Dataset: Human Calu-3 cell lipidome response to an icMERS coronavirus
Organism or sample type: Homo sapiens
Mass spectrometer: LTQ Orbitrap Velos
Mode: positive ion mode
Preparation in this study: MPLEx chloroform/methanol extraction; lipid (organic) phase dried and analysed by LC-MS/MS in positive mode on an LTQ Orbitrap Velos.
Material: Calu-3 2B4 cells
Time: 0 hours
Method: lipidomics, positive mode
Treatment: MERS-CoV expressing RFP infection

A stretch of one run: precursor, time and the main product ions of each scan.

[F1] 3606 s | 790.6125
(95.0853, 3)
(119.0854, 3)
(146.9818, 6)
(184.0733, 100)
(185.0770, 20)
(186.0778, 17)
(187.0810, 3)
(308.3310, 7)
(361.2739, 7)
(387.2893, 58)
(406.3079, 12)
(651.5320, 4)
(668.5963, 5)
(733.5131, 6)

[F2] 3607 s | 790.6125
(184.0239, 11)
(185.0061, 3)
(361.3198, 5)
(387.3425, 38)
(406.3721, 100)
(432.3932, 30)
(605.7162, 7)
(606.7167, 10)
(607.6713, 55)
(651.6805, 16)
(668.6666, 3)
(733.6845, 12)
(749.7019, 4)
(774.7522, 16)

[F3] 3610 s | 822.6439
(183.9860, 49)
(639.6202, 2)
(681.6512, 100)
(724.6042, 3)
(762.6675, 9)
(763.6415, 29)
(822.6366, 14)

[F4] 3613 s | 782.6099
(146.9820, 30)
(164.0087, 8)
(184.0735, 28)
(389.3057, 52)
(390.3092, 100)
(391.3119, 69)
(392.2896, 10)
(393.2961, 19)
(394.2985, 10)
(577.5058, 7)
(599.4990, 28)
(600.5024, 6)
(641.6004, 6)
(723.5241, 23)

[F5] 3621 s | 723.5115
(95.0858, 3)
(109.1007, 3)
(146.9818, 63)
(184.0732, 100)
(185.0768, 29)
(186.0778, 21)
(265.2545, 3)
(327.1735, 4)
(340.0039, 4)
(413.0218, 3)
(577.5026, 9)
(577.5768, 7)
(599.4904, 13)
(603.5270, 4)

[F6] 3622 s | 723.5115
(184.0974, 18)
(185.0523, 7)
(364.2953, 4)
(365.3875, 4)
(577.6483, 38)
(599.7004, 100)
(625.7218, 13)
(663.6297, 9)
(664.6072, 10)
(665.6354, 5)
(679.6558, 5)
(704.9011, 10)
(705.7580, 25)
(706.5527, 25)

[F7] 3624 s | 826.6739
(120.9661, 6)
(146.9819, 5)
(164.0083, 5)
(167.9795, 4)
(184.0732, 100)
(185.0769, 13)
(186.0778, 5)
(222.0138, 14)
(487.2206, 3)
(605.5503, 6)
(627.5323, 4)
(643.5776, 3)
(685.5504, 7)
(783.5250, 8)

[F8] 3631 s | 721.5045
(183.9556, 100)
(185.0166, 8)
(483.5755, 2)
(580.6208, 4)
(606.6926, 4)
(623.7062, 4)
(661.5898, 4)
(663.6068, 4)
(685.6752, 2)
(702.9749, 5)
(703.8183, 8)
(704.7438, 2)

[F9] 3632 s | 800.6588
(184.0061, 100)
(184.9919, 17)
(186.0687, 4)
(620.7463, 8)
(657.6854, 6)
(658.7256, 10)
(659.6887, 60)
(740.6263, 4)
(741.5994, 7)
(742.5718, 4)
(757.5864, 29)
(758.6223, 5)
(782.0374, 8)
(782.7556, 43)

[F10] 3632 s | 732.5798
(184.0324, 10)
(339.3645, 16)
(340.3491, 23)
(341.3384, 13)
(364.3356, 51)
(365.3228, 69)
(366.3083, 36)
(367.3785, 12)
(368.3904, 21)
(369.3753, 16)
(392.3832, 67)
(393.3630, 100)
(394.3389, 60)
(714.7019, 46)

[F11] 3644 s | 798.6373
(183.9852, 81)
(392.4089, 3)
(407.3274, 2)
(657.6401, 100)
(738.6266, 16)
(739.6079, 10)

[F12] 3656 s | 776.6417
(124.9999, 3)
(146.9819, 2)
(184.0733, 100)
(185.0769, 20)
(186.0777, 7)
(652.6003, 15)

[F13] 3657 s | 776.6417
(184.0159, 73)
(185.0074, 15)
(186.0145, 4)
(652.7124, 100)
(732.6130, 2)
(733.6068, 5)

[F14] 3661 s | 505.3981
(123.0442, 4)
(137.1062, 4)
(221.1363, 5)
(235.0994, 6)
(403.1989, 4)
(445.3902, 10)
(446.3163, 11)
(447.3593, 10)
(455.5233, 10)
(469.5300, 9)
(486.5619, 6)
(487.5356, 100)
(488.5594, 14)
(496.7704, 15)

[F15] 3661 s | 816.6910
(124.9999, 4)
(184.0735, 100)
(185.0770, 28)
(186.0778, 19)

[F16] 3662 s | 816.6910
(183.9807, 100)
(184.9449, 34)
(185.9746, 23)
(186.9673, 3)
(631.6066, 19)
(675.6758, 2)
(757.6021, 8)
(773.5756, 7)
(797.9263, 2)
(798.7629, 32)
(799.7640, 4)

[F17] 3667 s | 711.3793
(319.3665, 18)
(337.3911, 63)
(340.0480, 19)
(442.4338, 4)
(564.6879, 5)
(565.6423, 100)
(587.6663, 48)
(590.6716, 14)
(591.6772, 32)
(612.6615, 14)
(613.6395, 15)
(692.7950, 5)
(693.8018, 15)
(694.4562, 34)

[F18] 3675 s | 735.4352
(184.0305, 33)
(322.0029, 26)
(361.4185, 33)
(379.3820, 100)
(495.3551, 4)
(589.6328, 8)
(592.6617, 6)
(593.6980, 13)
(594.6533, 16)
(611.6207, 15)
(615.6277, 4)
(637.6556, 11)
(716.8591, 4)
(718.2818, 39)

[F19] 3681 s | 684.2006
(149.0449, 25)
(207.0323, 10)
(221.0845, 46)
(225.0429, 23)
(239.0952, 13)
(266.9991, 9)
(281.0512, 19)
(285.0098, 14)
(299.0614, 12)
(341.0178, 100)
(355.0699, 67)
(359.0286, 68)
(400.9845, 15)
(429.0885, 42)

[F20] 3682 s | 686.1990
(149.0449, 48)
(221.0844, 65)
(225.0430, 38)
(341.0176, 92)
(342.0180, 53)
(343.0154, 100)
(355.0697, 58)
(356.0707, 35)
(357.0675, 68)
(359.0286, 67)
(360.0290, 34)
(361.0259, 70)
(429.0878, 24)
(431.0868, 56)

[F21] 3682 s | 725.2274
(351.3875, 9)
(361.3010, 34)
(362.3134, 14)
(364.2491, 100)
(365.2812, 54)
(600.6457, 26)
(601.5983, 22)
(627.6635, 23)
(665.5144, 8)
(666.6053, 42)
(681.5878, 46)
(682.6216, 28)
(706.6573, 22)
(707.6224, 44)

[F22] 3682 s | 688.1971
(149.0449, 37)
(221.0845, 44)
(223.0802, 31)
(341.0170, 34)
(342.0183, 39)
(343.0154, 100)
(344.0162, 43)
(345.0135, 39)
(357.0675, 70)
(358.0679, 28)
(359.0599, 28)
(361.0259, 66)
(363.0244, 30)
(431.0863, 40)

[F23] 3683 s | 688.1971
(341.0381, 7)
(343.0471, 15)
(344.0168, 7)
(345.0174, 7)
(355.0564, 6)
(356.1053, 7)
(357.0996, 19)
(358.1123, 8)
(359.0618, 11)
(429.1153, 16)
(430.1541, 28)
(431.1236, 100)
(432.1260, 59)
(433.1198, 83)

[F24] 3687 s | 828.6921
(93.0696, 3)
(95.0853, 5)
(109.1011, 3)
(120.9660, 28)
(121.1011, 3)
(124.9997, 6)
(145.9979, 4)
(164.0083, 18)
(176.9922, 5)
(184.0732, 100)
(335.3306, 8)
(463.2214, 3)
(489.2377, 6)
(687.5682, 6)

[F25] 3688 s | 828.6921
(184.0030, 7)
(442.3945, 7)
(468.4646, 3)
(507.3646, 3)
(629.7769, 3)
(666.7604, 28)
(687.7028, 15)
(705.6807, 9)
(785.6646, 100)
(786.3049, 3)
(810.7164, 3)

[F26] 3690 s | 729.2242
(146.9820, 53)
(164.0243, 35)
(166.0368, 36)
(272.9989, 32)
(334.0463, 41)
(338.2783, 67)
(339.2880, 100)
(340.2921, 76)
(373.7498, 41)
(409.3972, 36)
(421.1920, 36)
(428.9925, 33)
(527.2699, 39)

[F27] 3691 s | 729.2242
(339.3040, 23)
(365.3769, 13)
(390.2818, 100)
(391.3452, 59)
(392.2881, 35)
(566.3787, 13)
(669.5961, 51)
(670.7002, 44)
(671.8625, 14)
(685.5621, 39)
(686.6876, 18)
(710.7892, 29)
(711.7245, 90)
(712.6827, 24)

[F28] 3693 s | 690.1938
(149.0448, 41)
(184.0732, 82)
(223.0811, 57)
(343.0157, 100)
(344.0160, 79)
(345.0134, 93)
(346.0141, 36)
(357.0674, 54)
(358.0680, 43)
(359.0648, 71)
(361.0268, 66)
(362.0258, 49)
(363.0238, 75)
(433.0851, 36)

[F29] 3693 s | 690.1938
(343.0852, 8)
(344.1014, 10)
(345.1246, 9)
(357.1416, 17)
(358.1060, 9)
(359.1647, 18)
(430.1273, 6)
(431.1237, 34)
(432.1710, 45)
(433.1339, 100)
(434.1200, 47)
(435.1566, 51)
(671.6913, 11)
(672.7620, 18)

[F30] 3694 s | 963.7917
(311.3100, 47)
(594.7244, 100)
(796.7034, 28)
(797.8819, 13)
(840.7761, 35)
(878.9135, 19)
(879.6425, 14)
(881.8170, 19)
(903.9416, 29)
(905.8708, 13)
(920.7233, 10)
(945.0124, 12)
(945.8456, 46)
(946.9319, 42)
